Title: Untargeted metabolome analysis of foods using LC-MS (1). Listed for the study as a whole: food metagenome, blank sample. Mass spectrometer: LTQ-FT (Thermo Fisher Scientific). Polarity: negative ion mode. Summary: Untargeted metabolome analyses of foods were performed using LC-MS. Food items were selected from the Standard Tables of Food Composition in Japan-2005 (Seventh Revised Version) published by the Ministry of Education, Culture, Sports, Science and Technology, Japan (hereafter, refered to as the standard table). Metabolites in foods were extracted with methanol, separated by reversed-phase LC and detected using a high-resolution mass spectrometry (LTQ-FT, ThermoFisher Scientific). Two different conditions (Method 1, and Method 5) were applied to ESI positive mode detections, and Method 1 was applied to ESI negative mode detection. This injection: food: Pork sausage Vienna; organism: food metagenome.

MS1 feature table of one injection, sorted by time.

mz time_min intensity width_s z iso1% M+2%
660.169 19.64 9.8e3 20 - - -
847.199 19.64 9.8e3 13 - - -
671.969 19.64 9.7e3 17 - - -
450.508 19.64 9.7e3 17 - - -
883.202 19.64 9.4e3 13 - - -
564.724 19.64 9.2e3 15 - - -
690.531 19.64 9.0e3 20 - - -
479.853 19.64 8.9e3 20 - - -
562.516 19.64 8.6e3 17 - - -
560.762 19.64 8.4e3 17 - - -
1129.422 19.64 8.3e3 15 - - -
480.494 19.64 7.9e3 17 - - -
840.153 19.64 7.1e3 22 - - -
1118.884 19.64 7.0e3 17 - - -
893.204 19.64 6.9e3 13 - - -
1257.403 19.64 6.8e3 20 - - -
520.341 19.64 6.7e3 17 - - -
750.994 19.64 6.6e3 20 - - -
449.944 19.64 6.4e3 20 - - -
1381.007 19.64 6.4e3 19 - - -
789.166 19.64 6.2e3 22 - - -
450.226 19.64 6.1e3 17 - - -
450.790 19.64 6.1e3 13 - - -
480.174 19.64 6.0e3 20 - - -
559.889 19.64 6.0e3 20 - - -
448.542 19.64 6.0e3 24 - - -
448.262 19.64 6.0e3 17 - - -
745.546 19.64 5.8e3 20 - - -
480.815 19.64 5.6e3 20 - - -
670.716 19.64 5.4e3 17 - - -
394.584 19.64 5.1e3 22 - - -
424.938 19.64 5.0e3 20 - - -
527.076 19.64 5.0e3 19 - - -
1075.302 19.64 4.9e3 22 - - -
844.095 19.64 4.7e3 29 - - -
520.969 19.64 4.7e3 13 - - -
516.729 19.64 4.7e3 22 - - -
451.073 19.64 4.7e3 17 - - -
395.454 19.64 4.6e3 22 - - -
558.585 19.64 4.5e3 26 - - -
876.206 19.64 4.5e3 15 - - -
398.096 19.64 4.4e3 15 - - -
449.382 19.64 4.3e3 20 - - -
920.698 19.64 4.2e3 26 - - -
1097.356 19.64 4.2e3 17 - - -
1191.279 19.64 3.4e3 13 - - -
1169.295 19.68 1.9e4 15 1 57 -
673.147 19.68 1.8e4 15 1 19 -
1129.275 19.68 1.7e4 15 1 47 50
559.454 19.68 9.8e3 17 - - -
613.816 19.68 9.7e3 17 - - -
674.489 19.68 9.5e3 22 - - -
751.778 19.68 8.2e3 15 - - -
561.637 19.68 8.1e3 20 - - -
957.134 19.68 7.2e3 17 - - -
603.142 19.68 7.0e3 17 - - -
1115.281 19.68 6.8e3 15 - - -
960.971 19.68 6.4e3 22 - - -
617.092 19.68 6.3e3 20 - - -
625.150 19.68 5.4e3 13 - - -
516.234 19.68 5.3e3 20 - - -
519.966 19.68 4.8e3 15 - - -
963.544 19.68 4.8e3 17 - - -
562.662 19.68 4.7e3 29 - - -
747.871 19.68 4.7e3 22 - - -
609.179 19.68 3.8e3 24 - - -
707.167 19.68 3.5e3 29 - - -
535.169 19.68 3.4e3 11 - - -
913.248 19.72 2.9e4 20 1 41 29
923.195 19.72 2.2e4 15 1 30 -
899.253 19.72 1.1e4 20 1 35 -
613.803 19.72 8.4e3 24 - - -
571.119 19.72 7.8e3 11 - - -
1022.312 19.72 6.9e3 9 - - -
921.262 19.72 6.6e3 9 - - -
647.162 19.72 6.4e3 29 - - -
330.069 19.72 5.4e3 17 - - -
552.427 19.72 5.3e3 24 - - -
1151.260 19.72 5.0e3 15 - - -
447.137 19.72 4.9e3 24 - - -
789.177 19.72 4.5e3 16 - - -
571.116 19.72 4.5e3 15 - - -
424.951 19.72 4.2e3 17 - - -
754.229 19.75 2.8e4 14 1 28 -
675.163 19.75 1.9e4 14 1 32 -
405.066 19.75 1.6e4 24 - - -
392.088 19.75 6.3e3 20 - - -
1096.353 19.75 6.2e3 24 - - -
629.090 19.75 4.8e3 24 - - -
897.170 19.75 3.6e3 20 - - -
691.089 19.75 3.5e3 13 - - -
407.082 19.79 2.4e4 16 - - -
486.148 19.79 1.9e4 16 - - -
776.210 19.79 9.1e3 11 - - -
753.232 19.79 3.8e3 9 - - -
443.058 19.79 2.8e3 14 - - -
218.067 19.83 1.7e4 16 - - -
560.183 19.83 9.9e3 16 1 28 -
789.208 19.83 3.5e3 14 - - -
547.091 19.83 3.0e3 12 - - -
